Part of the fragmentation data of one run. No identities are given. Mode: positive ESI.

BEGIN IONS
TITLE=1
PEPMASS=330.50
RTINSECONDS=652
75.024 100
76.026 7
117.072 16
242.228 5
286.218 19
287.219 5
287.224 5
328.266 5
END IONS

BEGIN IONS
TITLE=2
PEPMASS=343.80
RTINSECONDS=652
75.024 100
117.070 26
117.073 25
242.226 12
242.230 12
242.234 10
286.218 92
287.221 25
288.219 7
288.226 6
END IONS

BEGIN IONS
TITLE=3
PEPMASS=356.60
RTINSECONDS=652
75.024 100
117.070 27
117.075 25
118.032 28
182.190 23
256.201 33
256.210 32
256.215 28
286.213 20
286.218 28
END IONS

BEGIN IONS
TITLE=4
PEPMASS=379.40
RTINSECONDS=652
75.024 68
117.072 28
118.031 32
149.019 19
256.204 46
268.265 100
269.262 20
286.220 54
328.269 23
368.263 39
END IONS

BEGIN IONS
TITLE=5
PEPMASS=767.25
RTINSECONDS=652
328.269 100
329.274 21
336.058 24
338.054 37
340.046 28
346.276 24
391.053 19
393.055 16
444.060 17
446.056 20
END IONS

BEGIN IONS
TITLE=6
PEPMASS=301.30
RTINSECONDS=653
71.082 5
75.024 75
76.023 5
117.070 7
242.232 15
243.232 4
258.187 7
286.218 100
287.216 21
288.228 8
END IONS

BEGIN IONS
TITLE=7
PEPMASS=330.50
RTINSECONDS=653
75.024 100
76.025 9
77.021 4
117.071 18
242.228 7
286.218 23
287.221 7
328.261 5
END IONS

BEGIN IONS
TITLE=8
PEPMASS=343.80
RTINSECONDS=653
75.024 100
76.026 5
117.073 22
230.208 4
242.228 12
286.218 77
287.223 17
288.216 4
END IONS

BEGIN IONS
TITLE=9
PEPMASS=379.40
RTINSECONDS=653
75.025 41
117.071 20
118.033 8
149.024 13
256.206 18
268.265 100
269.269 19
286.213 27
328.266 19
368.257 30
END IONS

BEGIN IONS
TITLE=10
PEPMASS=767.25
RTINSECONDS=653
328.263 100
329.266 21
336.047 26
338.046 63
340.049 31
346.278 37
391.047 24
393.044 20
444.051 27
446.050 24
END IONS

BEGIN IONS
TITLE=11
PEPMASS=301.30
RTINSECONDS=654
75.026 81
76.024 5
117.076 5
149.025 9
242.230 17
258.186 6
286.192 5
286.218 100
287.222 29
288.219 9
END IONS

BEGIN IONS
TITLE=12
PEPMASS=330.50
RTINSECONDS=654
75.025 100
76.026 5
117.070 14
242.228 5
242.233 4
286.218 18
287.222 5
328.264 5
END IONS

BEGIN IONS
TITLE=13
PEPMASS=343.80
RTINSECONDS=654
75.025 100
76.025 6
117.072 27
230.210 4
242.226 9
242.230 10
286.218 79
287.224 19
288.219 5
288.224 4
END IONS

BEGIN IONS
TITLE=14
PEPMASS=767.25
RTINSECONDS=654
328.269 100
329.269 31
336.053 22
338.052 39
340.052 33
346.279 29
368.263 17
444.060 19
446.045 18
446.060 18
END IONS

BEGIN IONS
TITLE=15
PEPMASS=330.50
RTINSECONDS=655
75.025 100
76.025 8
117.072 16
242.228 6
286.218 21
287.217 5
287.221 6
328.266 6
END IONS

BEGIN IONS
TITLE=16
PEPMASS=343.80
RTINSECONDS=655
75.026 100
76.025 6
117.072 23
230.212 6
242.228 9
242.232 9
286.218 85
287.212 10
287.221 21
288.217 7
END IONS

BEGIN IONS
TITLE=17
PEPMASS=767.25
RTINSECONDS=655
117.072 18
328.264 100
329.256 18
329.274 18
336.055 19
338.052 34
340.044 32
346.273 29
444.060 18
446.051 20
END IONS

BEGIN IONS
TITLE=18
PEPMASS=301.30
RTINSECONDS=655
74.042 6
75.026 80
76.026 9
242.226 15
242.235 15
286.221 100
287.219 21
287.224 24
287.236 10
288.221 7
END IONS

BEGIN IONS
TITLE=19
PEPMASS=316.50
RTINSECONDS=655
75.026 15
86.093 5
118.034 7
140.012 5
168.004 30
168.017 5
256.211 8
300.043 12
300.065 100
301.068 20
END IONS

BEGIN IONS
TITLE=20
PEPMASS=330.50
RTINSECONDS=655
75.025 100
76.026 7
117.072 17
242.226 5
242.230 6
286.218 20
287.209 4
287.217 13
287.221 19
328.266 6
END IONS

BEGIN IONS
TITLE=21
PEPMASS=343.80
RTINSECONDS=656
75.025 100
76.025 4
117.072 20
242.233 6
286.218 53
287.221 16
END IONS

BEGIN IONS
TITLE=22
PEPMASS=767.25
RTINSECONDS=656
117.072 23
328.264 100
329.269 22
336.053 24
338.052 46
340.047 41
346.279 22
368.263 23
393.050 23
446.063 20
END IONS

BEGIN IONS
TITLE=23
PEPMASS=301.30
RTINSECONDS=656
75.026 72
76.025 6
242.223 8
242.230 14
286.220 100
286.242 9
287.207 8
287.214 11
287.221 20
287.226 19
END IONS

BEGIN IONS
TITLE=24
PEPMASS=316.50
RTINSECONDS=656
75.026 9
168.004 22
256.210 9
300.059 85
300.064 100
300.081 18
301.057 10
301.062 14
301.067 21
301.077 11
END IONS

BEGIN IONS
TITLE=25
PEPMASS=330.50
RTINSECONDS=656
75.024 100
76.026 7
117.072 15
242.232 5
286.220 20
287.221 6
328.266 5
END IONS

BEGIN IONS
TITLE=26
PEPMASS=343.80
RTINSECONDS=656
75.024 100
76.027 6
117.073 27
230.210 5
242.232 11
286.218 68
287.221 22
288.221 5
328.266 5
END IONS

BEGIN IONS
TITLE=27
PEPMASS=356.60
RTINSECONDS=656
75.026 100
95.085 12
117.070 26
118.032 30
182.187 34
256.210 61
257.205 15
274.219 14
284.205 15
286.218 20
END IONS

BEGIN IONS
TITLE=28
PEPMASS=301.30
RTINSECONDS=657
75.025 61
75.032 8
242.224 16
242.230 17
286.197 7
286.221 100
287.214 15
287.221 26
287.229 24
287.236 6
END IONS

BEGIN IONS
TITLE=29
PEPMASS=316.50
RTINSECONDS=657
75.025 20
86.094 6
118.035 8
133.062 5
168.004 25
256.202 17
258.192 6
300.060 100
300.087 10
301.063 24
END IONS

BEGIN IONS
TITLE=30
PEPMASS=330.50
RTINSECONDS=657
75.025 100
76.026 6
117.072 14
242.230 4
286.218 19
287.221 5
328.266 6
END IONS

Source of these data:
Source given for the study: Water
Study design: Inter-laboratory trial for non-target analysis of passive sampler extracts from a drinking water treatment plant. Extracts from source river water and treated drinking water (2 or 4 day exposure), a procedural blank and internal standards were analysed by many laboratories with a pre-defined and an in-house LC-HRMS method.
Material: river water passive sampler extract
Method: in-house method, reversed-phase LC-HRMS
Keywords: Network
Repository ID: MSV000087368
